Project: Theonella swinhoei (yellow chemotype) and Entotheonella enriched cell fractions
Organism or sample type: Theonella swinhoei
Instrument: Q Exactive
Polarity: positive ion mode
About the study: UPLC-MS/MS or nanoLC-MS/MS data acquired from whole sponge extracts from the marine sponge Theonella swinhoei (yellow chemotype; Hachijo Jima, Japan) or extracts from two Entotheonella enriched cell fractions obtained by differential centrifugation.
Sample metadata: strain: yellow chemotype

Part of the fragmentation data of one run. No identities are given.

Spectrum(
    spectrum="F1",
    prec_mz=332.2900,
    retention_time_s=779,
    data={95.0855: 21, 97.0643: 21, 98.9839: 1000, 106.0859: 132, 114.0715: 112, 116.9944: 24, 118.0853: 30, 124.0863: 30, 150.1113: 25, 165.1129: 40, 176.9873: 78, 207.1222: 27, 232.1052: 35, 270.2770: 146, 295.2751: 29, 296.2736: 156, 314.3019: 84, 315.3086: 22}
)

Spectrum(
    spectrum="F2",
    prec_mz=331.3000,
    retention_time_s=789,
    data={95.0852: 13, 98.9838: 1000, 100.9880: 14, 113.0589: 13, 113.0753: 32, 114.0714: 125, 116.9940: 20, 124.0861: 12, 150.0919: 30, 150.1112: 34, 166.0952: 12, 174.9901: 74, 176.9879: 84, 207.1215: 30, 232.1063: 12, 270.2765: 158, 271.2796: 16, 286.7379: 10, 288.2867: 17, 295.2761: 36, 296.2729: 96, 314.2808: 11, 331.2975: 228}
)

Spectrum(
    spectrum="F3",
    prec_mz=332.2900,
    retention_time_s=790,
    data={95.0852: 11, 98.9839: 528, 99.0883: 9, 107.9659: 15, 109.1010: 12, 113.0748: 17, 114.0713: 208, 150.1115: 14, 165.1120: 12, 176.9877: 43, 207.1213: 15, 270.2762: 127, 271.2795: 21, 288.2885: 40, 295.2750: 20, 296.2732: 141, 297.2757: 15, 302.2937: 11, 314.2810: 20, 332.2946: 1000}
)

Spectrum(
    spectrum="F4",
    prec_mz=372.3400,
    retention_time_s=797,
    data={107.9660: 24, 111.0435: 640, 112.0468: 21, 124.0860: 43, 129.0537: 1000, 130.0568: 74, 143.0687: 42, 147.0639: 641, 148.0671: 41, 221.1819: 10, 285.0085: 23, 310.8182: 10, 354.3336: 241, 355.3361: 52}
)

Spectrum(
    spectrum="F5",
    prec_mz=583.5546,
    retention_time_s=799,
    data={57.0702: 17, 71.0857: 16, 114.0714: 56, 270.2766: 125, 271.2801: 29, 295.2766: 172, 296.2730: 1000, 297.2761: 226, 298.2790: 24}
)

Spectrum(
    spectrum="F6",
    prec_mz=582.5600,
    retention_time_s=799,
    data={57.0702: 15, 71.0856: 16, 113.0753: 12, 114.0714: 46, 270.2766: 130, 271.2799: 20, 295.2766: 217, 296.2730: 1000, 297.2762: 155}
)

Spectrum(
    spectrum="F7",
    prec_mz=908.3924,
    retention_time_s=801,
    data={129.0389: 53, 130.0490: 144, 140.8678: 67, 148.0591: 231, 153.1005: 961, 159.0744: 125, 170.0440: 139, 181.0841: 69, 187.0701: 113, 201.1038: 954, 205.0792: 385, 212.1001: 109, 217.0804: 91, 217.1310: 116, 229.0977: 214, 247.0731: 111, 279.0227: 86, 302.1126: 82, 312.1779: 81, 315.2512: 115, 344.1237: 1000, 345.1271: 116, 403.1472: 162, 427.1592: 113, 468.1848: 159, 486.2000: 130, 502.1942: 101, 614.2506: 106, 615.2468: 111, 649.2355: 134, 742.3069: 156}
)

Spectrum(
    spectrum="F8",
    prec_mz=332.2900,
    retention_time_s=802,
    data={98.9838: 197, 102.0900: 27, 118.0847: 27, 270.2766: 1000, 271.2799: 209, 296.2730: 92, 314.3030: 96, 315.3062: 31}
)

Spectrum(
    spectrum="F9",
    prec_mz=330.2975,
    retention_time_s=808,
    data={57.0703: 32, 71.0857: 33, 85.1012: 13, 88.0756: 24, 98.9838: 1000, 116.9942: 34, 124.0857: 25, 125.0700: 12, 130.0853: 89, 148.0956: 23, 165.1123: 13, 174.9901: 15, 176.9875: 11, 270.2768: 108, 296.2734: 12, 330.2984: 244}
)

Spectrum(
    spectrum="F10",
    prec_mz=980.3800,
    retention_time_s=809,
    data={270.1208: 656, 306.1417: 291, 321.1338: 87, 347.1104: 102, 385.1844: 297, 387.2012: 84, 389.1758: 126, 402.2090: 242, 403.1945: 750, 417.2089: 145, 420.2192: 218, 460.2154: 228, 478.2069: 92, 557.2480: 142, 559.2557: 82, 561.2381: 351, 575.2564: 1000, 576.2585: 315, 577.2692: 125, 589.2628: 401, 603.2523: 572, 604.2544: 98, 617.2672: 281, 641.1697: 111, 655.1837: 123, 657.1774: 347, 671.1785: 101, 683.1732: 314, 684.1776: 97, 685.1752: 338, 697.1919: 87, 699.1936: 107, 699.3173: 85, 717.3314: 433, 731.3421: 118, 761.1298: 84}
)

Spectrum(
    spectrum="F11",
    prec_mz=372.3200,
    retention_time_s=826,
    data={107.9662: 19, 109.1009: 13, 111.0434: 620, 112.0466: 49, 124.0860: 44, 129.0536: 1000, 130.0571: 86, 143.0690: 25, 147.0639: 597, 148.0672: 56, 174.9913: 14, 176.8473: 11, 285.0052: 22, 305.8425: 12, 354.3328: 494, 355.3388: 116}
)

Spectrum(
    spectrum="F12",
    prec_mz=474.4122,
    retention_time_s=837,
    data={58.9432: 54, 89.0594: 73, 92.0381: 131, 245.7922: 65, 474.4099: 1000}
)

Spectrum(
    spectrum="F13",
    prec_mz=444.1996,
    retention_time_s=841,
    data={56.9924: 46, 59.0495: 101, 73.0285: 108, 88.0757: 75, 91.0571: 106, 179.0445: 64, 444.1993: 1000}
)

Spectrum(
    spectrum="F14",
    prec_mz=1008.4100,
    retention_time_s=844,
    data={320.1577: 255, 335.1466: 139, 361.1263: 153, 377.1202: 70, 399.1995: 271, 401.2165: 149, 416.2265: 155, 417.2090: 466, 418.2119: 77, 434.2362: 117, 456.2190: 66, 474.2313: 207, 492.2206: 163, 493.2175: 70, 555.2676: 132, 571.2604: 330, 572.2568: 93, 573.2758: 113, 575.2588: 97, 589.2718: 1000, 590.2762: 342, 591.2809: 67, 617.2664: 495, 618.2708: 118, 653.1874: 60, 669.1983: 260, 670.2012: 139, 671.1960: 229, 679.1835: 107, 697.1913: 325, 698.1977: 112, 699.1904: 293, 713.3325: 96, 731.3453: 315, 732.3452: 95, 813.2643: 61}
)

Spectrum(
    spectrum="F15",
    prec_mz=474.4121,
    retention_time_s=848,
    data={57.0704: 65, 58.0655: 107, 60.0811: 90, 65.0261: 60, 71.0858: 63, 92.0376: 101, 298.3077: 75, 358.2457: 80, 474.4107: 1000}
)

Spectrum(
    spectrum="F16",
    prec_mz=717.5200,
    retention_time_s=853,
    data={202.0266: 13, 222.2375: 12, 239.2346: 90, 265.2500: 93, 308.2907: 29, 320.3382: 15, 325.2675: 15, 339.2906: 15, 427.1208: 15, 494.9973: 15, 575.5008: 141, 576.4995: 67, 577.5137: 1000, 578.5168: 418, 602.0185: 17}
)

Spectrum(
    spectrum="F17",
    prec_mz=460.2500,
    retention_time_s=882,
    data={129.0537: 105, 133.0638: 68, 135.0794: 1000, 136.0826: 107, 147.0639: 89, 149.0222: 16, 167.0540: 11, 173.0947: 11, 281.1357: 69, 282.1389: 14, 359.0255: 48, 415.2082: 26, 447.3438: 10}
)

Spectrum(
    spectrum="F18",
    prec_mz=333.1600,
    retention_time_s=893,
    data={98.9838: 1000, 107.9659: 42, 122.0804: 57, 125.0703: 48, 149.0222: 54, 176.9877: 68, 232.1056: 132, 273.8890: 32, 284.2928: 147, 285.2939: 35, 331.2066: 82, 333.1645: 740}
)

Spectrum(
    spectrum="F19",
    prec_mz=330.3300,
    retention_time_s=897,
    data={98.9838: 1000, 100.9880: 16, 116.9940: 19, 124.0860: 11, 165.1126: 11, 174.9908: 85, 176.9876: 56, 207.1222: 11, 328.2816: 231, 330.3336: 120}
)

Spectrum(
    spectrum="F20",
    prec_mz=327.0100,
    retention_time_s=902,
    data={98.9838: 1000, 116.9940: 16, 117.0905: 12, 174.9907: 144, 176.9876: 32}
)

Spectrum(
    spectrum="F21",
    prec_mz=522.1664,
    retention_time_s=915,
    data={76.9096: 47, 90.0878: 46, 92.0438: 88, 110.0707: 246, 115.8844: 54, 163.0907: 66, 437.1896: 1000, 438.1933: 325}
)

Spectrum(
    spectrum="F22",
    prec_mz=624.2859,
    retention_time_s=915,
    data={62.9716: 25, 92.0441: 123, 150.0648: 109, 168.0753: 1000, 169.0783: 42, 210.0854: 144, 415.2842: 30}
)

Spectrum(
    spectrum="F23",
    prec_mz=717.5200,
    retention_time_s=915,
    data={239.2356: 71, 247.2391: 48, 265.2495: 66, 282.2754: 14, 308.2918: 35, 313.2700: 34, 339.2854: 31, 575.4997: 155, 576.5005: 59, 577.5141: 1000, 578.5182: 416}
)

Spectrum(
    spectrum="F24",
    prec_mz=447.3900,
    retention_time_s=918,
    data={129.0540: 75, 135.0794: 1000, 136.0825: 120, 147.0644: 45, 149.0220: 414, 169.0639: 24, 249.0851: 31, 281.1372: 40, 360.3125: 33}
)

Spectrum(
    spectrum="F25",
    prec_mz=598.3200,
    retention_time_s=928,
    data={184.0711: 18, 193.2420: 17, 283.2590: 28, 309.2761: 1000, 310.2796: 213, 409.1957: 29, 437.1897: 162, 438.1908: 27, 521.5601: 30}
)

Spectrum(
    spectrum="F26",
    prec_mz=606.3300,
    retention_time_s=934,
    data={179.0627: 32, 181.0843: 69, 190.1084: 35, 192.2319: 25, 199.1305: 29, 216.2085: 29, 247.9173: 33, 279.1333: 57, 283.2603: 1000, 284.2632: 64, 307.2596: 205, 309.2761: 324, 437.1892: 842, 438.1933: 206, 564.4880: 129}
)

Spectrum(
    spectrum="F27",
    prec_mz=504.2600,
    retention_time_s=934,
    data={147.0635: 18, 184.0718: 1000, 254.1302: 23, 445.2306: 55, 488.3070: 136}
)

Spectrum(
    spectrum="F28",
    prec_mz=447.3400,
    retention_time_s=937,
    data={129.0537: 193, 135.0793: 1000, 136.0832: 70, 147.0639: 68, 149.0220: 508, 178.9377: 32, 193.9930: 33, 246.0239: 46, 281.1362: 51, 310.1490: 53, 367.1944: 47, 396.3326: 52}
)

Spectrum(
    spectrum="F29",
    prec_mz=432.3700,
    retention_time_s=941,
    data={120.0880: 134, 128.0698: 30, 129.0542: 64, 132.0638: 10, 133.0642: 24, 135.0794: 673, 136.0828: 70, 139.9811: 11, 147.0642: 66, 158.0799: 1000, 159.0830: 36, 160.0955: 82, 217.0118: 15, 221.8275: 17, 229.2184: 12, 281.1355: 22, 311.2910: 34, 344.8164: 16, 396.8040: 17, 414.3542: 857, 414.4094: 32, 415.3571: 276, 424.0883: 17}
)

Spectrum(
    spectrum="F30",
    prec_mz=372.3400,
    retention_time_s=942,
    data={104.0702: 21, 109.1011: 19, 111.0436: 448, 113.0959: 11, 124.0856: 19, 129.0537: 782, 130.0570: 71, 135.1163: 12, 138.0423: 11, 143.0688: 14, 147.0639: 499, 148.0676: 61, 161.0796: 12, 165.9698: 11, 283.2608: 1000, 284.2644: 197, 285.0068: 21, 285.9224: 12, 360.7516: 14, 372.3438: 193}
)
